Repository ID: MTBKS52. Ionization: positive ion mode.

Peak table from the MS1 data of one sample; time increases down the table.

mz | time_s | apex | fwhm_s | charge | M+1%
182.993 | 444 | 2.9e1 | 8 | - | -
111.525 | 444 | 1.0e1 | 3 | - | -
184.986 | 445 | 1.1e1 | 8 | - | -
226.190 | 445 | 1.0e1 | 6 | - | -
128.958 | 445 | 4.4e1 | 14 | - | -
110.022 | 445 | 2.3e1 | 21 | - | -
155.006 | 446 | 4.3e1 | 10 | - | -
111.987 | 446 | 2.2e1 | 16 | - | -
115.967 | 447 | 1.8e1 | 4 | - | -
111.521 | 447 | 9.1e0 | 4 | - | -
396.231 | 447 | 9.1e0 | 3 | - | -
238.074 | 449 | 3.5e1 | 4 | - | -
211.140 | 449 | 2.4e1 | 5 | - | -
287.073 | 449 | 1.3e1 | 5 | - | -
158.010 | 449 | 1.2e1 | 9 | - | -
140.997 | 449 | 1.0e1 | 4 | - | -
599.198 | 452 | 1.1e1 | 5 | - | -
696.400 | 452 | 2.4e1 | 3 | - | -
111.088 | 452 | 1.2e1 | 4 | - | -
100.514 | 452 | 1.1e1 | 10 | - | -
267.073 | 453 | 4.5e1 | 4 | - | -
135.118 | 453 | 3.8e1 | 4 | - | -
1098.562 | 453 | 3.6e1 | 4 | - | -
1044.655 | 453 | 3.1e1 | 2 | - | -
196.150 | 453 | 5.4e1 | 5 | - | -
1097.578 | 453 | 5.2e1 | 4 | - | -
685.464 | 453 | 5.1e1 | 5 | - | -
712.406 | 453 | 5.0e1 | 5 | - | -
167.151 | 453 | 4.5e1 | 6 | - | -
171.110 | 453 | 2.9e1 | 2 | - | -
1100.567 | 453 | 2.6e1 | 4 | - | -
356.059 | 453 | 1.0e1 | 5 | - | -
117.077 | 453 | 1.0e1 | 5 | - | -
111.526 | 453 | 9.1e0 | 6 | - | -
259.211 | 454 | 2.7e1 | 4 | - | -
301.262 | 455 | 2.0e1 | 6 | - | -
186.958 | 455 | 1.8e1 | 6 | - | -
196.600 | 455 | 1.1e1 | 2 | - | -
143.966 | 455 | 1.0e1 | 10 | - | -
323.092 | 455 | 2.9e1 | 5 | - | -
615.311 | 455 | 2.5e1 | 5 | - | -
123.121 | 455 | 1.1e1 | 6 | - | -
201.013 | 456 | 2.2e1 | 5 | - | -
377.310 | 456 | 1.1e1 | 6 | - | -
182.986 | 456 | 2.7e1 | 5 | - | -
283.068 | 456 | 1.3e1 | 5 | - | -
139.991 | 457 | 1.3e1 | 3 | - | -
480.237 | 458 | 5.6e1 | 5 | - | -
718.411 | 458 | 4.0e1 | 4 | - | -
1461.710 | 458 | 1.8e1 | 3 | - | -
387.181 | 459 | 5.9e1 | 4 | - | -
1097.558 | 459 | 1.5e1 | 4 | - | -
750.318 | 459 | 1.5e1 | 4 | - | -
133.106 | 459 | 5.4e1 | 7 | - | -
119.091 | 459 | 4.6e1 | 6 | - | -
268.087 | 459 | 3.3e1 | 5 | - | -
487.254 | 459 | 3.2e1 | 5 | - | -
596.325 | 459 | 3.0e1 | 5 | - | -
486.266 | 459 | 1.9e1 | 5 | - | -
409.311 | 459 | 1.0e1 | 3 | - | -
137.138 | 460 | 4.7e1 | 10 | - | -
121.107 | 460 | 3.6e1 | 5 | - | -
105.074 | 460 | 2.9e1 | 5 | - | -
868.391 | 460 | 2.3e1 | 4 | - | -
865.408 | 460 | 2.1e1 | 5 | - | -
137.095 | 460 | 1.1e1 | 3 | - | -
198.161 | 461 | 2.6e1 | 3 | - | -
239.075 | 461 | 2.3e1 | 8 | - | -
107.097 | 461 | 9.1e0 | 5 | - | -
162.144 | 462 | 4.1e1 | 7 | - | -
115.971 | 462 | 1.0e1 | 3 | - | -
201.016 | 462 | 2.1e1 | 4 | - | -
309.114 | 462 | 1.6e1 | 5 | - | -
328.147 | 463 | 1.7e1 | 8 | - | -
107.077 | 463 | 1.0e1 | 5 | - | -
186.968 | 464 | 3.2e1 | 4 | - | -
201.016 | 464 | 2.1e1 | 4 | - | -
111.522 | 464 | 9.1e0 | 5 | - | -
749.293 | 464 | 1.5e1 | 3 | - | -
536.152 | 464 | 1.2e1 | 3 | - | -
130.971 | 465 | 3.5e1 | 16 | - | -
111.988 | 465 | 1.7e1 | 5 | - | -
198.165 | 465 | 1.3e1 | 4 | - | -
135.119 | 465 | 1.7e1 | 5 | - | -
100.513 | 466 | 2.0e1 | 6 | - | -
156.004 | 466 | 1.0e1 | 4 | - | -
102.093 | 468 | 2.1e1 | 5 | - | -
111.984 | 468 | 1.7e1 | 7 | - | -
159.969 | 468 | 1.1e1 | 7 | - | -
552.326 | 469 | 9.1e0 | 4 | - | -
110.021 | 469 | 2.3e1 | 8 | - | -
169.980 | 470 | 1.2e1 | 5 | - | -
139.966 | 470 | 1.0e1 | 5 | - | -
680.283 | 471 | 3.1e1 | 4 | - | -
257.232 | 472 | 5.8e1 | 5 | - | -
602.359 | 472 | 4.6e1 | 4 | - | -
169.985 | 472 | 1.9e1 | 6 | - | -
185.995 | 472 | 1.3e1 | 8 | - | -
679.282 | 473 | 3.1e1 | 6 | - | -
682.286 | 473 | 2.8e1 | 4 | - | -
